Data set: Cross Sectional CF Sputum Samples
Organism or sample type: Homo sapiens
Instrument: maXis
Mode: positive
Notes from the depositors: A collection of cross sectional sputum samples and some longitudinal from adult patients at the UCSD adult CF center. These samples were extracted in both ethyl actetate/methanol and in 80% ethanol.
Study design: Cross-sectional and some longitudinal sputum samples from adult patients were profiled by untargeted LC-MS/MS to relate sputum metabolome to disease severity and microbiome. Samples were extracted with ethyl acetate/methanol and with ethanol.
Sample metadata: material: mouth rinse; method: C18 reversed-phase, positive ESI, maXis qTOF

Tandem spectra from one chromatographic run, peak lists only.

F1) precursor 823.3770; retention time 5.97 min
{129.101, 1.9}
{140.065, 2.0}
{165.104, 2.6}
{174.966, 2.1}
{214.122, 2.4}
{270.973, 2.0}
{271.231, 2.4}
{406.743, 2.0}
{408.151, 1.9}
{409.175, 10.1}
{410.177, 6.7}
{437.193, 100.0}
{437.261, 2.4}
{437.970, 2.3}
{438.196, 32.1}
{439.193, 6.5}
{440.064, 2.1}
{492.265, 1.9}
{524.747, 2.2}
{584.048, 2.6}
{611.836, 1.9}
{696.596, 1.9}

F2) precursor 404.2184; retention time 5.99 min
{101.061, 20.6}
{125.027, 8.6}
{127.026, 8.6}
{129.071, 9.0}
{147.119, 12.7}
{164.040, 10.9}
{175.016, 100.0}
{176.016, 14.3}
{180.975, 10.0}
{213.085, 9.0}
{213.108, 9.7}
{225.951, 10.3}
{227.045, 23.5}
{227.076, 10.5}
{231.076, 10.3}
{275.070, 26.8}
{314.988, 9.2}
{331.131, 97.8}
{332.134, 13.5}
{347.230, 8.9}
{366.158, 10.5}
{402.286, 9.5}

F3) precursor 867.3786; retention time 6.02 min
{119.084, 12.4}
{185.163, 10.7}
{217.133, 13.9}
{231.075, 12.8}
{274.102, 13.1}
{327.997, 10.5}
{379.252, 12.8}
{411.693, 13.5}
{437.194, 23.8}
{451.856, 12.8}
{453.167, 100.0}
{454.174, 44.8}
{455.165, 17.1}
{472.065, 11.3}
{476.841, 11.6}
{549.196, 10.9}
{609.365, 10.9}
{610.828, 12.0}
{632.877, 10.5}
{638.073, 10.3}
{640.773, 10.3}
{656.742, 11.4}

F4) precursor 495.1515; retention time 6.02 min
{176.067, 10.4}
{191.030, 10.4}
{256.992, 8.4}
{265.105, 10.6}
{273.022, 13.5}
{279.089, 12.3}
{294.899, 12.3}
{303.121, 25.8}
{304.118, 12.0}
{312.091, 12.8}
{332.955, 11.8}
{350.951, 12.5}
{370.186, 17.8}
{374.855, 10.4}
{380.049, 9.6}
{436.984, 11.8}
{437.022, 9.9}
{437.125, 13.0}
{437.195, 100.0}
{437.230, 18.3}
{438.192, 33.5}
{451.692, 14.0}

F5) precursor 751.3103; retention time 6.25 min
{84.042, 9.5}
{129.112, 9.1}
{137.076, 9.0}
{176.064, 11.4}
{198.165, 10.7}
{249.156, 8.5}
{337.104, 100.0}
{338.110, 13.3}
{339.246, 8.7}
{343.337, 7.2}
{398.454, 11.7}
{437.191, 79.0}
{437.271, 11.4}
{438.199, 24.4}
{439.205, 7.4}
{445.285, 9.0}
{472.765, 9.8}
{507.134, 7.9}
{520.172, 10.4}
{529.677, 8.5}
{565.042, 8.2}
{736.993, 8.0}

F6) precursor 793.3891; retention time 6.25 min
{119.082, 16.1}
{120.080, 15.4}
{229.163, 12.8}
{233.082, 13.7}
{244.123, 15.4}
{246.010, 15.1}
{252.032, 15.1}
{268.062, 13.2}
{302.962, 15.6}
{340.187, 13.5}
{369.016, 14.0}
{380.205, 13.0}
{397.090, 13.7}
{425.017, 12.3}
{437.072, 14.7}
{437.193, 100.0}
{438.194, 38.5}
{438.253, 13.0}
{439.202, 19.2}
{520.807, 14.7}
{605.537, 17.7}
{695.165, 13.5}

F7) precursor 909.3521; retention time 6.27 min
{161.100, 6.0}
{259.058, 6.5}
{288.931, 5.6}
{298.923, 7.6}
{303.138, 6.7}
{312.151, 6.0}
{365.177, 6.2}
{396.326, 7.0}
{437.191, 100.0}
{438.200, 26.6}
{439.197, 5.7}
{460.117, 6.0}
{460.177, 5.4}
{463.898, 5.6}
{493.187, 6.8}
{495.153, 8.8}
{495.214, 5.9}
{496.863, 5.7}
{497.159, 9.0}
{497.230, 6.1}
{499.163, 10.9}
{584.288, 5.9}

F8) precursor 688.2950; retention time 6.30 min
{119.084, 9.1}
{120.078, 6.8}
{202.981, 7.1}
{213.015, 8.1}
{245.131, 7.1}
{259.093, 7.5}
{274.093, 11.9}
{289.059, 7.5}
{289.086, 10.1}
{293.102, 7.4}
{323.952, 6.8}
{345.095, 8.9}
{366.028, 7.4}
{396.247, 7.0}
{437.190, 100.0}
{437.262, 7.0}
{438.194, 24.0}
{440.961, 8.9}
{453.150, 7.2}
{569.202, 7.5}
{589.580, 9.4}
{645.137, 7.5}

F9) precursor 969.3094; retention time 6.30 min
{87.100, 6.1}
{120.069, 8.2}
{130.066, 6.1}
{159.090, 6.8}
{199.111, 8.1}
{201.122, 6.7}
{225.864, 6.9}
{245.128, 6.3}
{279.331, 6.6}
{302.114, 6.0}
{429.248, 6.1}
{433.380, 7.8}
{437.193, 100.0}
{438.198, 14.6}
{439.200, 8.0}
{459.030, 6.0}
{505.102, 6.6}
{511.120, 10.3}
{551.103, 7.4}
{551.137, 11.4}
{642.973, 6.8}
{815.395, 7.3}

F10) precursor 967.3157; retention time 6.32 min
{64.909, 8.0}
{86.101, 9.0}
{120.081, 10.4}
{130.062, 8.3}
{139.091, 7.9}
{159.093, 17.7}
{173.130, 10.0}
{174.049, 8.6}
{197.127, 8.6}
{240.102, 9.4}
{369.761, 8.9}
{437.192, 100.0}
{438.198, 43.6}
{501.245, 10.1}
{511.115, 14.5}
{513.116, 16.6}
{549.087, 9.0}
{551.091, 11.4}
{588.249, 9.1}
{642.333, 8.4}
{692.358, 10.1}
{920.397, 8.6}

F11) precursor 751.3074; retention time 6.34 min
{66.012, 3.5}
{110.954, 3.3}
{111.865, 3.6}
{136.072, 3.1}
{208.892, 2.9}
{235.096, 4.0}
{255.077, 3.4}
{334.753, 3.0}
{337.103, 86.9}
{337.242, 3.2}
{338.108, 25.2}
{339.105, 3.2}
{339.270, 3.2}
{341.170, 5.0}
{348.149, 3.2}
{394.405, 3.4}
{437.191, 100.0}
{438.197, 30.8}
{438.268, 4.2}
{439.196, 8.9}
{453.662, 3.5}
{597.805, 3.1}

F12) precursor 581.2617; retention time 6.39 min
{107.090, 15.7}
{118.087, 11.5}
{151.014, 18.5}
{166.085, 12.8}
{167.041, 10.4}
{168.036, 13.8}
{176.067, 15.7}
{184.069, 12.3}
{189.169, 12.3}
{196.980, 14.6}
{197.192, 15.1}
{244.957, 12.8}
{253.094, 12.0}
{255.964, 13.3}
{301.317, 16.2}
{304.115, 15.4}
{337.100, 12.0}
{350.073, 12.8}
{352.036, 11.2}
{437.192, 100.0}
{438.196, 55.4}
{439.232, 21.4}

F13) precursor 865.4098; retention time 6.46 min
{120.084, 15.6}
{136.070, 13.8}
{176.067, 16.5}
{217.093, 13.6}
{250.120, 13.4}
{267.099, 15.8}
{392.950, 17.2}
{427.199, 12.5}
{437.188, 32.3}
{451.208, 71.3}
{452.209, 47.4}
{452.913, 12.2}
{453.167, 100.0}
{454.167, 12.7}
{472.795, 13.4}
{544.218, 13.4}
{598.045, 13.6}
{631.043, 17.2}
{707.076, 13.4}
{767.942, 13.1}
{806.909, 12.5}
{816.792, 12.2}

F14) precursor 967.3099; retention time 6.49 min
{120.085, 9.5}
{130.060, 11.0}
{138.055, 9.5}
{164.933, 10.3}
{205.997, 10.5}
{218.945, 12.9}
{223.130, 11.7}
{363.057, 11.2}
{363.174, 10.5}
{391.182, 11.7}
{437.193, 100.0}
{438.195, 28.9}
{495.110, 9.6}
{513.129, 11.5}
{533.788, 9.8}
{542.703, 12.7}
{548.964, 9.6}
{666.975, 10.3}
{752.857, 10.0}
{811.444, 9.6}
{812.090, 10.5}
{905.066, 11.0}

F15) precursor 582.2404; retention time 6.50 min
{162.197, 12.0}
{167.055, 12.0}
{238.915, 11.6}
{240.901, 8.9}
{241.018, 8.3}
{260.959, 11.4}
{301.093, 13.0}
{303.113, 11.6}
{348.075, 11.4}
{382.021, 11.2}
{395.207, 9.1}
{398.800, 11.0}
{406.446, 9.1}
{416.969, 11.4}
{435.170, 12.4}
{437.193, 100.0}
{438.195, 22.3}
{438.494, 8.7}
{453.092, 7.9}
{453.155, 8.5}
{461.175, 7.9}
{579.340, 9.7}

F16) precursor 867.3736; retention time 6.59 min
{76.905, 6.8}
{119.087, 8.0}
{201.125, 6.8}
{326.178, 8.3}
{397.288, 6.8}
{413.267, 7.0}
{437.191, 76.9}
{438.194, 37.6}
{439.205, 17.7}
{453.166, 100.0}
{453.228, 7.8}
{454.171, 36.7}
{456.176, 16.7}
{456.241, 7.5}
{457.230, 9.5}
{483.785, 8.0}
{500.916, 8.9}
{521.923, 9.5}
{607.869, 6.8}
{715.320, 8.3}
{744.746, 7.4}
{821.030, 9.5}

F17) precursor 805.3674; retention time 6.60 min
{155.119, 8.0}
{184.084, 11.9}
{209.133, 6.0}
{218.070, 7.1}
{225.202, 9.3}
{294.107, 6.5}
{308.988, 7.0}
{337.041, 7.3}
{391.194, 7.3}
{437.192, 100.0}
{437.252, 8.0}
{438.063, 8.4}
{438.195, 42.2}
{438.240, 7.7}
{471.167, 6.1}
{527.076, 6.5}
{605.602, 6.4}
{624.781, 7.0}
{636.151, 9.5}
{643.321, 6.7}
{663.059, 6.0}
{700.821, 6.4}

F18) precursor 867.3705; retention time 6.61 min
{91.918, 11.6}
{156.064, 15.2}
{270.110, 12.4}
{316.762, 11.2}
{334.884, 9.8}
{342.707, 12.4}
{359.927, 10.0}
{437.195, 40.9}
{438.185, 14.9}
{448.053, 10.6}
{451.208, 14.3}
{453.167, 100.0}
{453.216, 9.6}
{453.832, 12.0}
{454.174, 31.3}
{455.175, 12.4}
{456.157, 12.2}
{461.927, 9.8}
{496.947, 11.2}
{610.027, 11.0}
{732.020, 10.4}
{819.066, 11.8}

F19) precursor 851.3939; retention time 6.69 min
{150.973, 9.0}
{154.086, 12.2}
{162.048, 10.3}
{184.074, 18.9}
{195.026, 11.4}
{260.895, 10.4}
{263.125, 11.5}
{302.972, 14.1}
{336.250, 9.7}
{435.173, 14.8}
{437.192, 100.0}
{438.197, 24.9}
{495.269, 9.6}
{496.185, 10.8}
{506.731, 8.8}
{594.606, 9.4}
{619.268, 9.7}
{663.013, 9.7}
{721.879, 11.0}
{808.000, 40.7}
{808.123, 11.7}
{808.202, 11.5}

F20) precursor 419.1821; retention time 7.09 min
{108.090, 8.7}
{112.090, 13.7}
{120.087, 12.4}
{137.113, 10.3}
{162.048, 9.7}
{168.095, 9.3}
{175.029, 7.6}
{193.123, 11.8}
{195.020, 9.5}
{217.049, 7.0}
{221.050, 12.2}
{236.977, 12.4}
{237.225, 8.4}
{243.096, 9.9}
{269.058, 8.6}
{303.924, 12.0}
{319.158, 6.3}
{321.146, 8.6}
{354.109, 11.0}
{370.193, 7.8}
{388.431, 10.6}
{419.180, 100.0}

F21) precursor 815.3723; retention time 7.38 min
{95.087, 10.0}
{134.016, 10.0}
{135.005, 9.8}
{168.062, 12.0}
{184.073, 18.7}
{246.028, 9.6}
{264.894, 10.0}
{302.906, 9.4}
{339.282, 12.6}
{371.073, 9.8}
{389.830, 11.1}
{419.182, 100.0}
{419.237, 17.2}
{420.187, 30.9}
{421.198, 12.4}
{441.166, 9.4}
{550.935, 10.2}
{561.036, 11.1}
{578.899, 11.9}
{679.021, 10.6}
{748.754, 10.9}
{812.389, 9.4}

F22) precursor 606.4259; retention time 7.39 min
{103.039, 13.6}
{104.045, 18.9}
{176.027, 18.4}
{176.148, 13.6}
{209.084, 14.7}
{217.946, 24.9}
{248.024, 13.8}
{273.222, 17.5}
{291.230, 20.9}
{295.086, 13.0}
{300.103, 13.0}
{303.938, 14.7}
{382.082, 13.3}
{396.310, 14.1}
{447.056, 14.7}
{491.065, 17.2}
{504.950, 14.1}
{505.710, 16.4}
{519.921, 13.8}
{550.268, 13.6}
{554.285, 15.8}
{606.428, 100.0}

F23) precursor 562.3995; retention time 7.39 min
{106.968, 10.9}
{107.968, 10.9}
{132.992, 8.7}
{167.037, 10.9}
{168.052, 8.7}
{212.102, 8.2}
{262.908, 8.9}
{283.115, 11.4}
{302.142, 8.7}
{302.975, 10.7}
{312.207, 8.5}
{329.211, 8.5}
{337.165, 9.1}
{339.985, 9.2}
{398.946, 8.7}
{419.183, 19.9}
{459.013, 8.3}
{462.772, 10.3}
{514.686, 8.2}
{554.346, 9.4}
{559.363, 10.5}
{562.399, 100.0}

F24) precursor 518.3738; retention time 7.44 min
{112.904, 10.9}
{127.076, 11.8}
{133.102, 13.3}
{135.005, 10.7}
{161.020, 9.9}
{162.109, 8.1}
{170.958, 9.0}
{204.960, 10.3}
{209.910, 8.1}
{220.968, 8.3}
{223.097, 9.6}
{233.110, 8.3}
{289.205, 7.9}
{296.968, 7.9}
{344.214, 8.1}
{357.153, 12.0}
{375.024, 7.7}
{409.743, 7.7}
{419.176, 7.5}
{454.929, 12.2}
{482.020, 9.8}
{518.372, 100.0}

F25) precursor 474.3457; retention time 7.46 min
{135.010, 13.2}
{176.059, 15.4}
{176.077, 18.7}
{200.953, 14.5}
{206.023, 16.7}
{206.129, 13.8}
{215.024, 17.7}
{219.016, 18.3}
{224.936, 16.1}
{260.122, 20.3}
{280.995, 16.4}
{290.996, 14.5}
{307.048, 16.4}
{307.107, 13.5}
{323.116, 18.0}
{329.017, 15.1}
{333.133, 14.5}
{352.361, 14.8}
{361.180, 15.4}
{371.212, 17.4}
{465.321, 15.4}
{474.349, 100.0}

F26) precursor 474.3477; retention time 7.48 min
{133.065, 32.3}
{176.064, 18.7}
{233.085, 31.8}
{257.104, 21.2}
{279.883, 24.8}
{280.992, 32.3}
{284.911, 20.2}
{304.819, 13.1}
{305.159, 26.8}
{316.002, 23.8}
{332.814, 26.3}
{356.083, 19.7}
{358.270, 16.2}
{406.290, 21.2}
{414.238, 20.7}
{449.026, 12.6}
{456.865, 20.7}
{470.046, 29.8}
{471.344, 18.2}
{472.787, 17.7}
{474.351, 100.0}

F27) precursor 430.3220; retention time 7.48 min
{82.948, 32.5}
{125.031, 18.1}
{140.073, 22.4}
{149.025, 21.5}
{149.064, 18.6}
{163.112, 27.8}
{164.925, 17.7}
{250.098, 27.4}
{252.803, 22.4}
{258.112, 27.8}
{266.986, 22.8}
{274.881, 21.5}
{278.990, 22.4}
{301.010, 28.7}
{308.890, 24.9}
{315.186, 21.5}
{329.201, 22.8}
{346.978, 24.9}
{366.135, 27.4}
{388.122, 21.1}
{405.157, 22.8}
{430.323, 100.0}

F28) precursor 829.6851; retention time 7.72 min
{152.003, 9.3}
{184.074, 100.0}
{185.077, 10.2}
{247.014, 10.2}
{251.168, 8.4}
{256.826, 10.4}
{264.267, 8.4}
{303.058, 11.4}
{362.920, 12.5}
{405.860, 8.4}
{423.031, 8.1}
{437.179, 10.2}
{444.785, 9.8}
{468.404, 9.3}
{499.085, 9.8}
{516.071, 9.0}
{540.824, 11.2}
{543.175, 8.6}
{590.840, 8.4}
{602.631, 9.0}
{685.122, 8.3}
{829.684, 28.0}

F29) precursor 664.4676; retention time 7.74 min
{131.000, 10.5}
{134.014, 10.5}
{135.005, 14.8}
{176.061, 14.3}
{222.009, 11.5}
{244.869, 10.7}
{250.900, 12.7}
{279.119, 11.2}
{286.924, 10.5}
{297.975, 14.6}
{348.991, 11.0}
{370.048, 11.0}
{379.119, 11.7}
{401.001, 10.3}
{409.867, 11.2}
{417.253, 13.4}
{487.091, 13.6}
{522.835, 12.4}
{603.177, 13.8}
{622.041, 12.4}
{630.538, 13.8}
{664.463, 100.0}

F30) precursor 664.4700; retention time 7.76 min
{128.954, 15.2}
{136.000, 12.5}
{137.092, 11.8}
{188.076, 16.4}
{243.924, 14.7}
{276.921, 11.8}
{288.873, 13.5}
{303.886, 13.5}
{374.000, 15.4}
{406.898, 12.0}
{411.200, 12.8}
{419.978, 15.2}
{526.031, 11.8}
{530.738, 13.7}
{558.092, 12.3}
{561.624, 11.6}
{595.401, 13.0}
{599.828, 13.2}
{622.031, 19.3}
{624.785, 12.5}
{662.510, 11.6}
{664.467, 100.0}

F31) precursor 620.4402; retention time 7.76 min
{133.083, 12.8}
{135.004, 10.1}
{147.032, 7.7}
{176.064, 10.1}
{203.100, 8.5}
{244.916, 11.6}
{311.185, 8.7}
{321.124, 8.0}
{328.116, 9.6}
{351.048, 8.0}
{351.957, 8.7}
{371.970, 8.2}
{386.173, 10.3}
{407.283, 8.7}
{415.968, 8.7}
{419.265, 7.9}
{540.121, 11.2}
{541.001, 8.7}
{545.210, 8.8}
{555.044, 8.5}
{618.886, 9.3}
{620.439, 100.0}

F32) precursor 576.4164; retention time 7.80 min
{134.094, 22.7}
{135.005, 10.8}
{140.073, 8.8}
{184.071, 8.8}
{198.864, 11.5}
{220.982, 11.3}
{300.913, 9.2}
{303.207, 10.3}
{314.096, 8.8}
{329.857, 7.7}
{335.000, 10.3}
{360.995, 7.9}
{378.261, 11.0}
{378.833, 13.0}
{393.016, 15.7}
{393.202, 9.5}
{405.204, 8.5}
{412.944, 8.1}
{413.287, 9.0}
{445.989, 7.7}
{573.340, 8.6}
{576.416, 100.0}

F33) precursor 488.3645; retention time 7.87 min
{135.003, 5.7}
{168.041, 6.0}
{181.982, 7.2}
{209.153, 6.8}
{222.934, 7.2}
{238.909, 7.8}
{244.907, 9.1}
{250.869, 6.9}
{275.976, 6.2}
{288.053, 6.2}
{301.154, 6.6}
{303.921, 6.6}
{307.116, 9.1}
{314.145, 7.1}
{318.888, 8.3}
{343.215, 6.3}
{371.165, 5.9}
{480.110, 6.0}
{482.487, 7.5}
{485.986, 6.0}
{486.852, 7.8}
{488.364, 100.0}

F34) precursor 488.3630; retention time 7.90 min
{52.925, 7.2}
{124.938, 8.2}
{135.000, 14.5}
{153.066, 7.0}
{155.962, 6.9}
{176.061, 6.6}
{224.972, 6.6}
{234.958, 7.0}
{256.928, 6.3}
{278.160, 10.8}
{296.358, 6.3}
{305.107, 8.3}
{312.266, 6.9}
{325.334, 8.8}
{326.824, 7.5}
{343.167, 8.2}
{357.209, 7.3}
{376.029, 6.6}
{382.129, 7.9}
{482.858, 8.2}
{486.341, 6.5}
{488.360, 100.0}

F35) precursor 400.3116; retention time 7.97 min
{103.037, 14.6}
{131.091, 17.5}
{132.982, 17.2}
{150.070, 12.8}
{152.008, 18.7}
{176.069, 10.2}
{212.939, 17.5}
{224.010, 10.8}
{257.119, 18.1}
{272.171, 16.3}
{297.180, 12.0}
{311.298, 32.4}
{327.115, 13.1}
{343.222, 17.5}
{345.853, 7.3}
{358.235, 16.9}
{360.187, 13.7}
{373.970, 14.9}
{400.312, 100.0}

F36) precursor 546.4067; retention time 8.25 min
{120.984, 16.0}
{132.985, 17.8}
{135.010, 15.1}
{162.055, 12.0}
{164.929, 14.5}
{176.061, 36.4}
{177.078, 17.8}
{182.889, 20.8}
{184.895, 13.0}
{213.081, 18.4}
{215.996, 12.4}
{216.928, 11.1}
{239.985, 11.1}
{268.117, 14.5}
{269.013, 11.4}
{284.974, 13.3}
{337.140, 13.6}
{338.140, 11.7}
{345.827, 12.4}
{349.185, 10.5}
{428.231, 10.8}
{546.407, 100.0}

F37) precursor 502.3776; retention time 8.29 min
{133.072, 15.4}
{162.053, 20.6}
{164.933, 15.1}
{197.125, 16.2}
{207.131, 11.9}
{213.976, 17.4}
{263.089, 13.6}
{285.189, 13.9}
{298.903, 13.9}
{299.195, 16.2}
{308.788, 14.8}
{315.020, 12.8}
{330.883, 11.9}
{333.104, 18.5}
{334.255, 19.1}
{353.967, 11.6}
{366.976, 12.8}
{388.027, 15.4}
{397.197, 12.5}
{408.452, 15.7}
{465.325, 17.1}
{502.379, 100.0}

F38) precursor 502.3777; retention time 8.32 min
{104.008, 25.1}
{115.071, 16.6}
{136.093, 16.9}
{164.002, 17.8}
{236.897, 15.7}
{237.136, 11.2}
{239.096, 16.6}
{242.845, 7.3}
{351.901, 8.2}
{373.882, 13.3}
{383.814, 11.8}
{404.380, 16.3}
{439.239, 8.2}
{443.151, 13.3}
{444.022, 11.8}
{461.482, 9.1}
{495.295, 14.5}
{498.885, 7.9}
{502.381, 100.0}

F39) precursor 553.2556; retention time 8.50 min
{95.959, 10.8}
{117.961, 8.4}
{119.085, 8.9}
{135.005, 7.8}
{140.076, 11.4}
{148.022, 9.7}
{152.008, 9.2}
{163.077, 11.5}
{175.032, 8.0}
{178.961, 14.0}
{201.043, 10.0}
{233.024, 8.7}
{240.922, 8.4}
{255.236, 10.1}
{269.016, 8.4}
{364.778, 7.8}
{371.158, 10.6}
{400.922, 9.0}
{420.192, 10.3}
{451.991, 10.6}
{550.637, 7.6}
{553.254, 100.0}

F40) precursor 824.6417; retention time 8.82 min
{125.002, 8.7}
{184.073, 100.0}
{184.898, 11.1}
{185.080, 8.6}
{191.943, 8.7}
{281.839, 7.4}
{288.084, 9.5}
{303.792, 7.3}
{309.064, 8.7}
{340.921, 7.7}
{349.017, 7.1}
{357.070, 8.0}
{417.152, 7.4}
{418.993, 7.8}
{441.078, 8.7}
{481.858, 8.6}
{497.128, 8.1}
{584.768, 9.3}
{586.808, 7.5}
{628.702, 7.8}
{664.451, 7.3}
{824.648, 14.8}

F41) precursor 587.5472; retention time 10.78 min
{96.920, 9.1}
{107.966, 8.2}
{122.103, 9.0}
{134.016, 8.0}
{135.001, 8.0}
{136.007, 7.9}
{167.040, 8.8}
{176.068, 19.3}
{184.074, 8.2}
{226.951, 8.0}
{238.046, 10.7}
{239.152, 8.0}
{242.845, 8.6}
{252.873, 9.9}
{260.956, 9.6}
{274.011, 10.1}
{295.015, 8.0}
{337.969, 8.0}
{346.038, 10.9}
{393.801, 9.3}
{403.250, 8.5}
{587.550, 100.0}

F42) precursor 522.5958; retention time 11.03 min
{90.977, 26.8}
{124.086, 14.3}
{133.086, 14.6}
{135.001, 35.7}
{142.901, 14.1}
{145.000, 12.3}
{176.066, 19.5}
{178.905, 15.7}
{184.889, 13.2}
{185.891, 13.9}
{202.183, 13.0}
{226.248, 17.0}
{227.954, 22.5}
{229.951, 14.8}
{248.986, 12.0}
{254.273, 16.1}
{258.818, 18.9}
{299.095, 12.5}
{307.929, 13.0}
{365.017, 14.8}
{389.081, 14.3}
{522.592, 100.0}

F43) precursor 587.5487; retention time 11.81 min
{158.962, 11.3}
{162.995, 12.0}
{180.147, 12.4}
{185.888, 11.5}
{186.909, 12.2}
{215.077, 12.4}
{215.993, 12.9}
{216.918, 18.2}
{218.920, 12.2}
{226.956, 14.5}
{233.027, 13.8}
{233.070, 12.0}
{241.043, 14.3}
{242.855, 12.2}
{252.815, 16.4}
{276.031, 13.6}
{283.259, 12.7}
{293.977, 11.3}
{296.892, 14.3}
{312.787, 11.3}
{406.117, 11.7}
{587.546, 100.0}

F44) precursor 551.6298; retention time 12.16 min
{80.949, 25.9}
{118.972, 35.2}
{147.011, 31.5}
{191.038, 32.4}
{200.857, 32.0}
{216.926, 47.2}
{226.950, 27.8}
{236.992, 30.1}
{256.132, 34.3}
{267.128, 32.0}
{270.276, 26.9}
{271.264, 27.3}
{287.194, 33.4}
{288.121, 26.4}
{295.889, 26.9}
{298.374, 28.3}
{359.166, 25.9}
{384.971, 26.9}
{417.233, 28.3}
{461.662, 29.2}
{513.131, 27.8}
{551.629, 100.0}

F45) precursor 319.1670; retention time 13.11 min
{91.058, 16.5}
{107.059, 12.2}
{135.001, 11.0}
{135.118, 9.6}
{144.178, 9.6}
{156.849, 10.8}
{213.114, 13.7}
{214.101, 14.3}
{221.104, 12.7}
{229.111, 12.9}
{235.089, 10.8}
{236.102, 10.4}
{237.108, 25.9}
{247.189, 12.2}
{261.121, 11.2}
{264.125, 9.8}
{274.133, 11.6}
{278.176, 13.7}
{279.162, 11.0}
{287.113, 12.7}
{302.136, 11.0}
{319.165, 100.0}

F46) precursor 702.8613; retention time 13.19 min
{90.978, 32.2}
{158.962, 35.1}
{162.086, 12.9}
{200.941, 13.9}
{216.920, 36.5}
{216.950, 10.9}
{218.920, 19.3}
{226.951, 100.0}
{243.849, 10.7}
{243.943, 12.3}
{288.084, 13.1}
{294.935, 12.3}
{307.933, 10.9}
{323.999, 11.1}
{353.047, 14.7}
{353.926, 13.3}
{362.926, 10.3}
{370.805, 11.5}
{498.894, 11.9}
{562.714, 12.3}
{566.705, 11.1}
{579.976, 12.5}

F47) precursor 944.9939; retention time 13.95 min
{173.080, 27.1}
{193.101, 17.8}
{204.079, 30.2}
{455.868, 20.9}
{529.758, 20.1}
{575.231, 20.9}
{613.853, 17.8}
{633.331, 20.1}
{641.874, 23.2}
{690.888, 17.0}
{711.703, 21.3}
{730.885, 16.7}
{731.664, 17.0}
{774.760, 20.1}
{792.136, 23.6}
{842.678, 21.3}
{842.984, 20.9}
{844.896, 23.6}
{852.912, 21.3}
{885.839, 29.4}
{921.978, 17.4}
{944.992, 100.0}
